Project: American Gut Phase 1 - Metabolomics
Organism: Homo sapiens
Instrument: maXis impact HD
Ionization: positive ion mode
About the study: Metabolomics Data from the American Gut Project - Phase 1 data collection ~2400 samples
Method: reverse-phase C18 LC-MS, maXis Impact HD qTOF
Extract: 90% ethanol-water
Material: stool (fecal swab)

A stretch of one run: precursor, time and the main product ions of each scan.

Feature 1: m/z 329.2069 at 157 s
MZ = 87.043 89.059 90.063 107.071 133.086 134.089 177.112 178.115 195.123 221.138 222.141 239.149 240.152 265.164 283.175 284.178 327.201 329.207
intensity = 2 90 5 1 98 10 45 7 2 9 1 8 1 1 8 2 100 4

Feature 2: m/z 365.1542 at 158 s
MZ = 100.989 133.086 189.041 207.055 233.071 237.112 251.078 277.095 295.117 304.129 305.155 306.152 321.119 322.130 350.818 363.089 363.163 365.156
intensity = 1 1 3 3 4 1 4 4 1 1 6 1 5 2 1 1 64 100

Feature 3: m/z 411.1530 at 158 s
MZ = 133.089 145.017 163.029 189.046 207.054 225.070 233.069 251.079 259.086 277.095 303.112 321.124 365.088 365.149 366.152 376.124 391.194 409.205
intensity = 2 3 3 5 8 1 9 8 3 11 1 12 1 100 16 1 2 4

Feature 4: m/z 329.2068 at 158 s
MZ = 87.044 89.059 90.063 107.069 131.070 133.086 134.089 177.112 178.116 195.123 221.138 222.142 239.149 283.175 284.179 309.190 327.201 329.207
intensity = 2 85 5 1 1 94 9 41 5 2 9 2 7 8 2 1 100 4

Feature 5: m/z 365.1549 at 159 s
MZ = 305.157 306.160 363.162 365.160
intensity = 12 2 100 16

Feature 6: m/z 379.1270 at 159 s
MZ = 177.043 189.044 207.054 221.071 222.014 233.068 234.072 249.044 251.083 277.097 291.111 292.062 293.065 319.141 321.123 337.093 377.142 379.129
intensity = 5 9 9 7 3 8 3 11 6 12 4 6 5 9 11 6 33 100

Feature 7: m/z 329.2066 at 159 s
MZ = 87.043 89.059 90.063 107.070 133.085 134.089 177.112 178.115 195.122 221.138 222.140 239.149 240.150 265.166 283.175 284.178 327.201 329.207
intensity = 2 96 7 2 100 9 41 4 3 9 1 7 1 2 8 1 88 4

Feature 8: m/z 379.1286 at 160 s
MZ = 207.054 233.071 261.132 277.094 319.135 320.138 377.142 379.132
intensity = 1 1 1 2 19 3 100 16

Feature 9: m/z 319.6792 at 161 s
MZ = 87.064 89.058 133.085 134.072 135.072 136.088 152.079 157.085 177.112 178.095 180.076 181.077 223.121 224.100 240.133 242.118 268.129 319.683
intensity = 7 57 34 67 9 32 14 30 10 13 100 8 8 23 23 11 8 23

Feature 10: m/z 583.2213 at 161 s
MZ = 89.060 103.038 133.087 275.102 277.092 349.184 373.998 407.188 408.191 409.194 415.262 495.251 567.258 579.761 580.266 581.126 581.281 583.220
intensity = 3 2 2 1 2 16 2 100 19 4 1 2 2 2 2 2 2 76

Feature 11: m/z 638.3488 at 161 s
MZ = 107.057 134.070 152.083 177.008 180.077 181.086 356.207 430.521 437.245 471.066 500.225 575.313 592.338 593.349 594.357 595.386 596.234 638.350
intensity = 2 8 4 2 15 2 2 2 2 1 2 2 6 2 3 2 1 100

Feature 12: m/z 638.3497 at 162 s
MZ = 89.058 107.063 133.089 134.076 136.081 137.072 152.080 178.098 180.076 181.080 284.168 289.066 437.234 592.350 593.346 594.302 594.368 638.349
intensity = 2 2 2 2 2 1 2 1 19 2 2 2 2 6 2 2 2 100

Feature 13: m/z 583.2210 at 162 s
MZ = 89.059 133.086 142.087 169.027 189.039 245.097 268.073 301.206 319.155 349.184 350.182 407.189 408.199 409.196 452.135 580.276 581.645 583.218
intensity = 3 2 2 2 2 2 3 2 3 13 4 100 16 4 3 3 2 54

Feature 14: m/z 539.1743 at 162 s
MZ = 142.938 167.050 239.082 271.150 316.122 352.081 371.078 396.108 398.173 406.744 419.226 420.221 437.240 522.095 526.289 536.246 537.133 539.176
intensity = 3 3 4 3 5 3 4 3 3 3 12 7 4 3 3 4 3 100

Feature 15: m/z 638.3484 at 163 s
MZ = 131.014 134.072 136.087 178.098 179.106 180.077 389.847 415.185 437.237 438.241 482.963 505.108 532.016 589.554 592.343 594.358 636.281 638.350
intensity = 2 8 5 6 2 21 2 2 3 1 2 1 2 2 8 1 2 100

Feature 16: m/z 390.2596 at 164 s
MZ = 87.043 89.059 90.063 133.086 134.089 177.112 178.116 183.078 205.091 221.139 239.148 265.165 283.176 327.201 371.228 372.231 373.233 388.254
intensity = 1 36 2 35 3 20 2 1 25 4 1 2 3 3 100 24 5 16

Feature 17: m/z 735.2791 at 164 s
MZ = 189.043 207.055 233.070 251.080 259.087 277.096 278.102 301.095 303.109 321.123 365.148 393.210 409.175 410.177 411.181 607.158 733.256 735.276
intensity = 7 7 13 10 4 11 3 2 3 7 11 3 40 11 2 4 4 100

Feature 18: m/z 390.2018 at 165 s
MZ = 87.044 89.059 90.063 133.086 134.089 161.064 177.112 178.116 183.078 205.091 221.138 265.165 283.175 327.202 371.228 372.231 373.232 388.254
intensity = 1 37 2 37 3 1 18 2 2 37 5 2 3 3 100 23 5 16

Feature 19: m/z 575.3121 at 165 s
MZ = 161.065 183.078 205.091 206.093 207.087 233.070 277.096 390.202 390.703
intensity = 2 6 100 4 2 1 1 12 4

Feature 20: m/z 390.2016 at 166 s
MZ = 89.059 90.063 133.086 134.089 177.112 178.115 183.077 205.091 206.093 221.139 239.149 265.165 283.175 327.201 371.228 372.231 373.233 388.254
intensity = 37 2 37 2 18 2 2 27 1 5 2 3 3 3 100 25 4 17

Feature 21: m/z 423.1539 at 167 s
MZ = 145.018 159.032 163.029 189.045 203.063 207.054 221.071 233.071 251.081 277.097 291.112 321.122 335.135 363.163 364.168 365.145 421.166 423.155
intensity = 4 2 3 3 4 8 5 8 7 7 2 7 2 9 2 4 45 100

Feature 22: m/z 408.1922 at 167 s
MZ = 349.184 350.187 408.193
intensity = 52 6 100

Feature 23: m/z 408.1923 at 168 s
MZ = 349.184 350.185 371.219 408.191
intensity = 55 10 3 100

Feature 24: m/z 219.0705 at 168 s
MZ = 114.969 126.044 128.985 139.050 142.039 146.043 147.040 148.056 159.047 161.062 163.026 166.021 168.054 177.055 181.064 189.043 190.068 219.070
intensity = 6 5 4 19 4 17 4 4 9 11 4 4 34 5 4 4 26 100

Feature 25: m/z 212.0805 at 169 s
MZ = 100.993 117.039 117.965 132.966 139.053 147.036 148.053 152.057 155.045 159.047 161.065 179.043 183.078 190.068 191.064 205.022 207.057 212.081
intensity = 3 4 4 3 14 3 6 10 3 7 22 4 32 7 3 5 3 100

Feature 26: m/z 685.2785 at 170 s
MZ = 89.060 133.086 134.090 156.011 177.113 221.139 271.032 309.191 327.202 371.227 415.254 416.258 417.259
intensity = 12 15 1 5 8 3 6 1 1 1 100 19 3

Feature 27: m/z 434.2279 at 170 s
MZ = 87.044 89.059 90.063 133.086 134.089 177.112 178.116 221.139 227.105 265.165 283.174 309.191 327.201 371.227 415.254 416.257 417.259 432.281
intensity = 2 39 2 43 3 21 2 7 36 3 2 2 3 4 100 21 5 30

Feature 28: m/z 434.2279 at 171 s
MZ = 89.059 90.063 133.086 134.089 177.112 178.116 205.092 221.138 227.104 228.107 265.166 309.191 327.201 371.227 415.254 416.257 417.260 432.280
intensity = 31 2 39 3 22 2 2 8 35 2 3 2 3 4 100 24 5 29

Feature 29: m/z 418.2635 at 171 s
MZ = 87.044 89.059 90.063 131.070 133.086 134.089 135.091 177.112 178.115 179.117 221.138 222.142 266.168 328.205 372.232 415.253 416.257 418.263
intensity = 5 100 24 3 91 39 5 39 26 3 10 8 4 4 8 11 84 3

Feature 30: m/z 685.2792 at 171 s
MZ = 89.059 90.062 131.070 133.086 156.011 177.112 178.113 221.138 265.165 271.031 272.037 309.192 327.205 371.226 415.254 416.257 417.262
intensity = 20 1 2 27 9 13 1 3 2 11 2 1 1 2 100 19 3

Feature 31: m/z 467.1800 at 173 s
MZ = 145.018 163.029 177.040 189.044 203.059 207.056 221.066 233.069 251.082 277.094 321.122 349.183 365.147 407.188 408.195 409.174 465.194 467.181
intensity = 2 3 2 4 2 6 2 8 7 5 2 3 4 15 5 5 88 100

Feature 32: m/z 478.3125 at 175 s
MZ = 87.043 89.059 131.070 133.085 134.089 177.112 221.138 227.104 249.117 265.165 309.190 371.227 415.254 459.280 460.284 461.284 476.307 478.311
intensity = 3 52 3 51 3 27 8 3 43 5 3 3 4 100 22 5 51 3

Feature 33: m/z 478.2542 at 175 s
MZ = 87.044 89.059 133.086 134.090 177.112 178.115 221.138 249.118 265.164 283.175 309.191 353.215 371.228 415.253 459.280 460.283 461.286 476.306
intensity = 2 32 38 2 21 2 8 34 4 2 2 2 3 4 100 24 5 54

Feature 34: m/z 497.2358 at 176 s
MZ = 164.070 174.115 228.134 229.117 235.116 270.995 338.124 347.141 457.168 495.240 497.236
intensity = 1 1 1 1 1 1 1 1 1 4 100

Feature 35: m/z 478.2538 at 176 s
MZ = 87.044 89.059 133.086 134.089 177.112 178.115 221.138 249.117 265.165 283.174 309.190 353.216 371.228 415.254 459.280 460.284 461.285 476.306
intensity = 2 37 40 3 23 2 9 37 5 2 3 2 3 4 100 24 5 53

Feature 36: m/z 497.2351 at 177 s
MZ = 437.236 438.237 495.241 497.236
intensity = 13 2 100 46

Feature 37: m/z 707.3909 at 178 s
MZ = 227.103 233.068 249.117 250.120 251.114 277.098 478.254 478.756 479.255
intensity = 5 1 100 4 2 1 12 4 1

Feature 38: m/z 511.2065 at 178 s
MZ = 163.028 177.043 189.045 207.054 221.066 233.070 251.080 259.091 277.096 293.068 321.120 393.210 409.177 451.216 452.215 453.204 509.220 511.206
intensity = 2 2 4 7 2 7 6 2 5 2 2 3 2 8 3 2 52 100

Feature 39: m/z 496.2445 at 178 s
MZ = 437.236 438.241 496.244
intensity = 51 8 100

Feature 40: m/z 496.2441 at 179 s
MZ = 89.060 133.089 177.114 183.077 196.086 221.127 249.116 266.883 271.131 272.130 277.095 321.122 345.107 409.168 437.233 438.243 459.275 496.246
intensity = 9 5 4 3 8 4 20 3 59 3 7 5 4 3 44 13 3 100

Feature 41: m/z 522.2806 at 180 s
MZ = 87.043 89.059 133.086 134.089 177.112 178.115 221.138 265.165 271.131 272.132 309.191 353.217 415.254 459.279 503.307 504.310 505.312 520.333
intensity = 2 37 39 3 22 2 8 5 40 2 3 2 3 4 100 24 5 90

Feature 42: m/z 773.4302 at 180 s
MZ = 189.043 227.105 233.069 249.118 271.131 272.132 273.129 321.120 365.149 522.281 522.782 523.284
intensity = 1 1 1 4 100 7 3 1 1 10 5 2

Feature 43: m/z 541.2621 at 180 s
MZ = 86.095 149.021 160.991 187.086 215.130 309.144 433.111 464.174 480.799 491.253 541.261
intensity = 1 1 1 3 1 1 1 1 1 1 100

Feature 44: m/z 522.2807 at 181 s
MZ = 87.044 89.059 133.086 134.090 177.112 178.115 221.138 265.164 271.131 272.132 309.191 353.216 415.253 459.280 503.307 504.310 505.312 520.333
intensity = 2 32 39 3 22 2 8 5 42 2 4 2 3 4 100 23 5 86

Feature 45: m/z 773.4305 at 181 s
MZ = 233.069 249.118 271.131 272.134 273.127 277.096 321.123 522.280 522.783 523.284
intensity = 1 4 100 6 2 1 1 11 5 2

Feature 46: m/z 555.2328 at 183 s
MZ = 145.016 187.087 189.042 207.055 233.071 249.041 251.079 277.096 321.127 380.114 437.238 453.202 464.180 495.238 496.242 497.226 553.246 555.233
intensity = 1 3 6 7 7 1 4 4 1 2 2 3 3 5 1 2 35 100

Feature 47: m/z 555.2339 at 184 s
MZ = 133.085 187.088 189.045 207.054 233.070 251.077 267.074 277.096 285.157 301.129 302.130 437.236 464.173 495.241 496.247 553.246 553.341 555.232
intensity = 5 10 6 7 9 3 3 5 7 10 4 6 4 18 3 100 4 78

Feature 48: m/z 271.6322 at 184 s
MZ = 80.054 87.044 89.058 102.067 124.082 126.044 133.085 146.093 155.100 161.063 177.113 183.075 189.043 218.100 221.147 233.070 249.117 251.079
intensity = 32 13 40 69 29 13 100 16 23 32 43 42 20 15 13 21 77 21

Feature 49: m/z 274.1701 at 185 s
MZ = 80.054 87.042 89.059 90.063 102.068 111.072 124.081 133.086 134.090 142.091 146.094 155.100 164.106 168.108 177.112 178.116 199.129 265.168
intensity = 25 3 100 6 35 5 29 83 7 2 7 20 3 2 30 4 2 2

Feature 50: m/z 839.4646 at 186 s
MZ = 233.070 271.131 277.096 293.144 294.146 295.142 566.307 566.808 567.313
intensity = 1 4 1 100 7 2 11 7 2

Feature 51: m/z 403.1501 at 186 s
MZ = 168.072 178.066 195.094 199.122 225.104 243.114 244.117 251.081 252.086 287.102 301.122 304.208 318.195 327.096 331.131 345.109 346.110 403.151
intensity = 4 7 4 33 15 26 5 37 8 42 5 5 4 14 6 59 12 100

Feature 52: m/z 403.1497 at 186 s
MZ = 181.087 182.094 199.122 200.124 223.089 225.106 243.112 251.081 252.081 269.100 287.102 288.106 327.094 328.097 331.130 345.109 346.116 403.151
intensity = 4 5 28 5 19 14 20 37 5 4 34 8 10 4 10 51 5 100

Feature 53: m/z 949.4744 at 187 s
MZ = 89.062 133.085 177.112 219.116 223.092 251.083 252.087 327.099 345.109 392.089 393.092 403.148 404.158 405.149 547.334 548.334 549.347 949.476
intensity = 18 28 15 4 5 40 6 11 6 6 4 47 5 5 100 25 10 5

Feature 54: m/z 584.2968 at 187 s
MZ = 525.289 526.292 527.297 584.297
intensity = 58 11 4 100

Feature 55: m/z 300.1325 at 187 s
MZ = 89.059 147.037 155.047 159.046 160.044 168.056 179.004 181.065 182.059 189.042 204.071 205.091 207.056 249.040 249.120 251.079 257.110 300.134
intensity = 9 17 7 9 5 14 6 5 11 8 12 8 6 6 16 8 5 100

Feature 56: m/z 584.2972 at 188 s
MZ = 293.144 315.159 525.288 526.294 527.299 584.297
intensity = 4 10 53 12 3 100

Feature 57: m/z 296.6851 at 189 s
MZ = 80.054 87.044 89.059 90.063 102.068 111.073 124.081 131.070 133.086 134.089 146.094 155.099 164.105 168.108 177.112 178.115 199.126 221.138
intensity = 20 5 100 5 29 5 23 3 89 4 12 21 2 3 38 2 4 6

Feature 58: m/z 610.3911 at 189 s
MZ = 87.044 89.059 131.069 133.086 134.089 175.097 177.112 221.137 265.165 309.191 315.157 315.659 316.159 591.359 592.363 593.364 608.385 610.391
intensity = 3 32 2 33 2 2 14 4 2 2 29 8 3 49 13 3 100 7

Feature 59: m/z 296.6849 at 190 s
MZ = 80.054 87.044 89.059 90.063 102.067 107.070 111.073 124.081 133.086 134.089 146.094 155.099 164.105 168.107 177.112 178.115 199.126 221.140
intensity = 19 5 100 4 27 2 6 27 91 5 12 26 2 4 38 2 5 6

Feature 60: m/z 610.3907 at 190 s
MZ = 87.044 89.059 90.063 131.069 133.086 134.089 177.112 221.139 265.164 309.192 315.157 315.658 353.217 591.359 592.362 593.365 608.385 610.391
intensity = 3 30 2 2 32 2 13 4 2 2 28 9 2 48 15 4 100 7

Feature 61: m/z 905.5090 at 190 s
MZ = 189.045 233.070 277.095 293.144 315.157 315.659 316.160 316.659 317.156 610.334 610.836 611.337
intensity = 1 2 2 2 100 26 8 1 2 12 7 2

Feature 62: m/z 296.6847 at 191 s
MZ = 80.054 87.044 89.059 90.062 102.067 111.073 124.081 131.070 133.086 134.090 142.091 146.094 155.099 168.107 177.112 178.116 199.125 221.139
intensity = 18 5 100 3 27 5 23 2 89 5 2 13 23 3 37 2 3 7

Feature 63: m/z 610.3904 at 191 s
MZ = 87.043 89.059 131.070 133.086 134.089 175.096 177.112 221.138 265.164 309.190 315.157 315.659 353.217 591.359 592.361 593.364 608.385 610.392
intensity = 3 32 2 32 2 2 13 4 3 2 20 6 2 48 13 3 100 7

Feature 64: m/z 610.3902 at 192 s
MZ = 87.044 89.059 131.070 133.086 134.089 175.096 177.112 221.139 265.166 309.191 315.156 315.659 353.216 591.359 592.361 593.365 608.385 610.390
intensity = 3 33 2 33 3 1 13 4 2 2 10 3 1 47 14 3 100 7

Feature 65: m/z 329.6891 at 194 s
MZ = 89.060 90.064 122.063 131.069 133.086 134.088 144.077 166.090 173.079 175.096 177.112 178.115 188.103 210.118 221.138 222.142 232.132 283.175
intensity = 100 6 6 5 69 6 75 66 4 6 29 3 36 10 17 4 5 6

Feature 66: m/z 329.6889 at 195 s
MZ = 87.042 89.059 90.062 122.064 133.086 134.088 144.077 166.090 167.092 173.079 177.112 188.104 210.118 221.139 232.130 254.143 265.166 329.684
intensity = 3 100 3 5 53 5 56 42 2 3 27 25 9 12 3 3 3 4

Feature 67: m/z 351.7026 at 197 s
MZ = 87.044 89.059 90.063 133.086 134.088 144.076 166.090 167.093 175.098 177.112 178.115 188.104 210.117 221.140 232.129 239.154 265.164 283.174
intensity = 3 100 6 55 3 59 62 2 2 30 3 34 19 11 4 3 3 3

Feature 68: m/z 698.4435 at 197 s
MZ = 87.043 89.059 131.070 133.086 134.089 175.097 177.112 221.138 265.165 309.190 353.218 359.184 359.686 679.411 680.414 681.417 696.438 698.443
intensity = 3 25 2 26 2 1 10 2 1 1 1 11 4 27 9 2 100 9

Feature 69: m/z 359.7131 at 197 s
MZ = 89.059 133.086 144.077 163.028 166.090 177.111 188.104 189.044 207.054 210.117 218.100 233.070 240.113 251.080 277.095 337.171 337.670 351.205
intensity = 100 50 43 27 37 27 47 41 46 25 28 60 29 38 41 73 31 24

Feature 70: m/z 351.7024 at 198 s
MZ = 89.059 90.062 122.064 131.069 133.086 134.089 144.077 166.090 175.096 177.112 178.115 188.104 210.116 221.138 222.145 232.131 265.165 283.177
intensity = 100 5 6 3 65 5 70 61 4 30 3 32 14 11 2 8 4 3

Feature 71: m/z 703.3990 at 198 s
MZ = 701.394 703.399
intensity = 100 10

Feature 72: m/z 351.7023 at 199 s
MZ = 89.059 90.062 122.064 131.071 133.086 134.089 144.077 166.090 175.095 177.112 178.114 188.103 210.118 221.139 232.129 265.164 283.176 351.698
intensity = 100 5 4 3 61 5 56 56 3 32 4 36 10 9 5 4 3 3

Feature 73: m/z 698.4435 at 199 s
MZ = 87.044 89.059 131.070 133.086 134.089 175.097 177.112 221.138 265.164 309.189 359.185 359.687 679.412 680.415 681.417 696.438 698.443
intensity = 3 25 2 26 2 1 12 2 2 2 7 2 29 9 2 100 9

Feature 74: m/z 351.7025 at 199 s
MZ = 87.043 89.059 90.063 133.085 134.090 144.077 145.080 166.091 167.092 177.112 178.115 188.104 210.117 221.138 232.129 265.164 283.177 351.698
intensity = 3 100 4 61 6 66 3 69 3 27 5 35 16 13 7 2 3 6
